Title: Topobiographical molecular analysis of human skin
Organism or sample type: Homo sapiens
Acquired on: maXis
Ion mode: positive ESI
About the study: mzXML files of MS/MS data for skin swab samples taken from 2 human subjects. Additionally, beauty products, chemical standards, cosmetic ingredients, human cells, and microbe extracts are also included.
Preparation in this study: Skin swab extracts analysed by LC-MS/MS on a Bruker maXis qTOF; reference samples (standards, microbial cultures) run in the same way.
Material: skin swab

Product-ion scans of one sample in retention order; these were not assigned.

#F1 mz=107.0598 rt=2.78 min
91.0536:39 105.0328:100

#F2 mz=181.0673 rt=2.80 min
97.9710:24 103.0534:16 108.0214:31 110.0380:14 111.0778:14 112.0418:16 121.1011:31 123.0084:18 123.0443:30 123.0766:28 125.0580:15 135.0845:17 137.0583:17 137.0912:17 138.0309:16 142.0305:14 150.0577:14 151.0506:17 151.9757:17 153.0534:100 156.0372:16 161.0694:21 161.0969:16 166.0276:19 171.0611:35 173.0458:16 173.0746:14 176.9412:14

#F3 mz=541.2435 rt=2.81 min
164.0786:7 171.0675:8 181.0494:100 182.0450:8 187.0528:9 197.0811:12 199.0596:13 211.0982:8 219.0614:8 219.1044:14 257.0717:7 265.1042:7 282.1460:8 283.1513:35 289.1106:19 304.1996:8 307.1237:12 308.1275:9 325.0866:11 331.1541:23 343.1028:30 345.1004:10 365.0600:8 366.0598:9 403.1272:7 494.0980:8 498.5365:8 507.9927:8

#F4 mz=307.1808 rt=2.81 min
105.0308:26 109.0333:26 124.0845:27 139.0510:29 151.0335:27 175.0789:26 179.1113:26 181.0489:100 182.9798:30 196.0842:27 198.2312:26 205.0438:27 205.0837:33 207.0474:28 215.1299:29 215.1853:26 235.9932:27 238.1502:30 239.0194:27 243.0292:30 251.1319:27 252.1329:27 258.1130:33 259.0597:26 265.1402:47 270.0350:31 290.9943:27 292.9891:27

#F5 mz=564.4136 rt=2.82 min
120.0762:4 133.0857:18 177.1131:27 178.1111:3 221.1372:14 222.1384:5 249.1161:4 265.1666:4 266.1631:3 307.1507:7 323.1403:4 337.1027:6 338.1003:3 353.2248:7 365.1316:3 371.2240:3 397.2308:3 415.2508:5 440.1330:3 441.2607:3 459.2852:5 503.3035:5 529.3240:5 543.2710:3 547.3306:100 548.3339:39 549.3326:9 561.1787:3

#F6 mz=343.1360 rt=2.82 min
105.0332:17 106.0337:4 108.0173:4 110.9752:3 116.0634:3 120.0971:3 125.0578:5 140.0481:7 144.1138:3 145.0486:4 153.0545:5 155.0721:3 163.0750:21 164.0775:14 179.0687:3 181.0491:100 182.0512:16 185.1622:5 199.0599:10 202.0680:3 209.1009:3 211.0750:4 243.1408:3 244.0686:3 257.0854:3 325.0912:12 326.0976:9 341.1947:4

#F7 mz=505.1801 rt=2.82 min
129.1089:42 138.1007:47 181.0445:75 183.0443:44 185.1107:42 209.1550:81 212.0236:44 214.1802:42 223.0369:46 249.1060:44 263.0262:46 265.1388:68 284.1433:44 291.1131:42 343.1040:65 352.1195:49 365.0885:40 380.1504:44 389.1349:100 391.2204:40 394.1518:49 423.7366:49 441.7195:40 468.7616:46 469.1664:40 471.1781:40 476.1649:42 502.1122:47

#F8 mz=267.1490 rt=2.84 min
104.0578:3 115.0533:7 116.0639:7 117.0715:3 128.0611:7 129.0688:12 141.0702:6 143.0845:4 159.0805:6 161.0556:3 170.0717:4 171.0431:4 171.0806:4 173.0569:5 185.0578:3 187.0732:8 189.0926:3 204.0792:5 217.0844:3 219.1001:8 231.0997:4 234.0806:4 235.0923:3 237.1209:3 249.1120:100 250.1162:18 251.1186:3 265.1380:10

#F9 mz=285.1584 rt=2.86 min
105.0308:90 109.0648:83 119.0773:87 121.0293:83 124.0845:77 125.0965:73 149.0995:90 149.1348:73 152.1228:83 160.9962:77 167.0489:83 167.1131:80 168.0883:100 175.1499:80 176.9914:83 181.0511:100 186.1374:83 193.0059:73 195.9923:77 196.1677:73 207.1010:73 209.1109:80 211.1013:77 214.0638:80 226.0257:80 263.0816:77 267.1251:87 283.1503:80

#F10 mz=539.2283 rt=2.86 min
137.0553:10 140.0459:16 151.0383:16 153.0551:16 177.0179:12 181.0482:100 182.0519:16 197.0804:38 199.0593:20 212.1713:10 249.0923:10 267.1576:11 279.1282:10 285.1290:16 291.9282:10 307.1261:10 325.0865:12 337.1011:57 338.1046:15 343.1015:46 344.1027:14 381.1978:12 445.2242:10 491.2689:12 491.7715:13 498.4920:11 507.5490:11 507.9901:12

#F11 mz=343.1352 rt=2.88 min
93.0337:9 97.0341:10 105.0327:40 108.0187:11 116.0334:10 117.0598:11 123.1251:9 127.0747:11 131.0865:11 140.0497:11 147.0816:10 152.9996:10 163.0752:100 164.0786:21 166.0046:10 170.0640:10 175.1157:11 177.0930:10 181.0493:63 185.1152:15 199.0579:12 200.0944:12 251.0449:10 267.0732:11 299.0842:11 306.1483:10 325.0887:22 341.1936:28

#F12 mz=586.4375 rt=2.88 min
113.0670:19 120.0840:24 129.0710:23 181.0431:29 182.0665:20 185.1656:27 214.1570:19 249.1174:20 261.1451:69 279.1017:19 326.2450:80 327.2431:39 339.1925:19 341.1806:18 346.1187:28 374.2262:100 376.2412:20 427.1806:20 439.3261:93 440.3266:49 453.1508:21 508.7010:19 521.7893:23 527.2629:20 534.3129:24 542.2705:23 565.3374:29 583.2784:26

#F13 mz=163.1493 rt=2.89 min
89.0598:5 101.0966:37 105.0323:6 107.0708:100 108.0733:7 131.0478:2 145.1229:2

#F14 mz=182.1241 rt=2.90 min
107.0695:15 111.0116:3 113.0271:4 129.0206:3 131.0373:3 145.0157:4 149.0486:2 154.0738:7 163.0267:2 163.1328:100 164.1354:7 180.1592:2

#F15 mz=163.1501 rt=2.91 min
89.0591:8 97.0479:2 101.0960:29 102.0990:3 103.0535:3 105.0336:9 106.0361:2 106.9284:2 107.0435:4 107.0702:100 108.0733:8 109.0742:2 119.0557:2 119.0796:3 131.0479:2 135.0800:2 143.0394:2 145.0176:4 145.0990:2 145.1193:5 161.0985:2

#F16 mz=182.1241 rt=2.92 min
101.0958:2 107.0701:17 111.0109:2 145.0161:3 154.0744:6 163.1336:100 164.1365:9

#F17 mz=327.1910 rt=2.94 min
107.0702:26 110.0493:4 121.0650:8 135.1008:4 137.0600:7 137.1305:4 145.1230:5 158.0656:7 163.0723:8 163.1317:100 164.1350:18 165.1389:6 175.0737:6 175.1553:5 179.1008:5 199.1225:4 203.1039:4 241.1237:5 249.1082:5 256.1428:4 269.1635:4 285.2104:4 295.1453:5 301.1316:4 307.0955:4 309.1372:4 316.1509:4 325.1983:9

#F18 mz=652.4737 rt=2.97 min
131.0755:10 133.0850:40 177.1123:23 181.0503:15 265.1628:17 285.1323:21 309.1897:28 317.1204:9 319.1560:11 337.1026:41 338.1029:36 353.2171:21 355.1672:9 367.1717:9 369.2242:11 387.1047:12 388.1150:12 393.1939:19 397.2336:10 431.7474:9 441.2686:20 529.3270:13 547.3294:13 591.3547:10 613.3314:10 621.3494:9 635.3828:100 636.3865:70

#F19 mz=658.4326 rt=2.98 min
95.0855:57 134.0927:55 151.1069:57 163.1301:57 175.0763:65 181.0629:67 217.0621:55 225.0979:60 229.0732:67 239.0472:62 242.1313:60 251.1270:55 251.8396:62 316.1297:60 317.0672:57 331.1992:65 344.0957:55 352.2205:60 359.2219:65 377.2178:55 378.1646:55 408.6640:60 454.2692:100 493.6564:70 498.7543:57 519.1451:57 655.3343:60 656.7314:62

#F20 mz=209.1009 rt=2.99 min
105.0341:15 118.0401:16 119.0462:15 121.0643:25 123.0789:14 126.0659:11 128.0639:14 131.0488:11 132.0513:11 135.0481:20 145.0288:12 147.0411:11 148.0526:20 149.0600:59 153.0525:20 161.0961:17 163.0401:11 163.0702:16 177.0545:100 178.0589:21 181.0466:15 181.0851:21 182.0882:17 191.0695:66 191.1074:14 192.0720:15 194.0527:13 201.0784:13

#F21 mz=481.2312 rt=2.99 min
132.0628:9 137.0589:100 169.0491:13 193.0627:11 194.0735:21 195.0772:10 205.0646:19 211.0813:14 221.0599:11 237.0851:13 247.0984:12 251.0711:11 254.0901:13 267.1642:11 282.0827:11 283.0939:19 285.1132:46 286.1113:11 297.1131:40 299.1017:12 315.1264:12 321.1323:19 327.1236:16 389.1321:17 421.1628:39 422.1635:21 433.1657:36 451.1680:9

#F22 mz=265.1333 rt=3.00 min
102.0456:8 103.0526:4 115.0532:23 116.0595:9 126.0440:4 128.0600:9 129.0706:7 131.0820:5 145.0638:17 147.0442:9 155.0597:6 173.0593:75 174.0623:8 175.0394:4 187.0756:5 190.0625:37 191.0656:7 203.0698:15 205.0859:100 206.0895:19 209.1159:22 217.0852:29 218.0897:6 235.0615:5 235.0976:8 247.0990:4 249.1087:5 249.1508:7

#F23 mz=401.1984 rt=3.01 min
156.0561:27 167.0694:57 195.0642:14 202.0666:14 205.0867:38 207.0661:19 208.0506:14 209.0569:15 210.0696:13 217.0856:54 229.0620:14 235.0742:14 247.0961:30 248.0859:20 271.0952:15 276.0797:19 291.0990:20 307.0941:15 310.0854:16 323.1279:42 330.1088:32 331.1161:30 339.1190:33 351.1196:33 371.1452:17 372.1526:14 383.1481:100 384.1523:21

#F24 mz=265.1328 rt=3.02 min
102.0456:12 103.0515:10 115.0541:26 116.0596:9 128.0629:11 130.0413:7 145.0631:26 146.0674:10 147.0464:7 155.0578:15 156.0562:13 161.0947:7 173.0602:77 174.0627:19 190.0622:36 191.0654:11 191.1091:7 203.0700:26 205.0858:100 206.0873:10 207.1347:8 209.1173:21 217.0860:45 218.0900:12 231.1409:11 235.0989:33 249.1480:24 263.1220:8

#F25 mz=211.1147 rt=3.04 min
105.0336:67 107.0476:21 109.1023:33 113.0673:21 114.9821:20 125.0611:37 126.0681:22 129.0684:21 133.1005:35 135.0846:24 135.1169:22 137.0968:21 144.9888:25 148.9394:25 149.0602:100 149.1336:21 150.0665:21 150.1333:20 159.1122:21 167.0700:48 168.9975:22 173.1349:21 175.1173:21 177.0524:52 189.0734:24 190.1247:22 192.8210:21 209.0897:44

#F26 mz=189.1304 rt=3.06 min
97.1003:24 98.1071:9 101.0946:6 105.0655:7 107.0864:10 108.9382:6 111.0756:5 118.0728:8 122.0707:6 125.0957:100 126.1011:12 131.0047:8 132.0536:7 135.0844:6 143.0560:12 143.1073:6 147.0479:7 149.1385:6 153.0934:5 162.0779:8 169.0698:6 170.0640:9 171.1003:44 172.1044:16 173.1358:6 175.0263:6 179.0635:6 187.1176:10

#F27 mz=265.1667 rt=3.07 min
103.0515:23 115.0529:43 119.0867:12 145.0605:18 147.1154:17 155.0587:21 167.1132:21 173.0582:71 179.1040:24 182.1036:13 185.0540:12 190.0611:76 191.1000:17 197.1140:14 198.0325:12 203.0683:28 205.0833:88 206.0901:20 206.1158:22 209.1196:100 213.1239:19 215.0892:20 217.0861:45 218.0650:14 231.1423:13 247.0937:21 249.1184:14 249.1483:44

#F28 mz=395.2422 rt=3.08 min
81.8736:36 98.9750:37 110.9753:36 120.0789:75 121.0676:36 134.1088:37 142.0685:37 156.0721:36 185.1148:100 186.1132:37 193.1387:41 209.0493:49 209.1132:39 213.0935:36 213.1341:41 221.1087:42 229.0612:37 235.0936:41 239.1641:37 240.9879:39 279.2048:41 294.1033:42 305.1543:44 314.1425:41 375.1008:42 380.2555:44 385.2307:44 393.1982:66

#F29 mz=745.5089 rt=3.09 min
95.0506:49 107.0490:73 141.0914:49 159.0805:53 169.0699:61 171.1488:75 175.0843:49 179.1115:49 179.9827:51 198.1669:49 200.0973:47 203.1040:49 207.0132:49 209.1241:75 209.1644:47 267.1597:69 307.1896:75 369.1977:53 381.1387:49 432.1671:47 442.2606:47 475.1766:49 525.3156:47 527.1995:47 641.3177:57 656.3647:55 742.4634:78 743.4702:100

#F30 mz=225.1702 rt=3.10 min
99.0429:10 105.0706:9 109.0663:11 109.1003:9 117.0682:7 118.9994:6 119.0859:9 121.0995:6 133.1026:7 135.0918:10 135.1170:8 137.0952:22 138.0993:10 142.0543:6 149.0943:12 150.0700:6 151.0386:7 151.1176:7 156.1118:7 165.1263:10 166.1355:6 176.0618:6 183.1375:6 189.1275:11 191.1441:9 207.0999:9 207.1380:100 208.1399:19
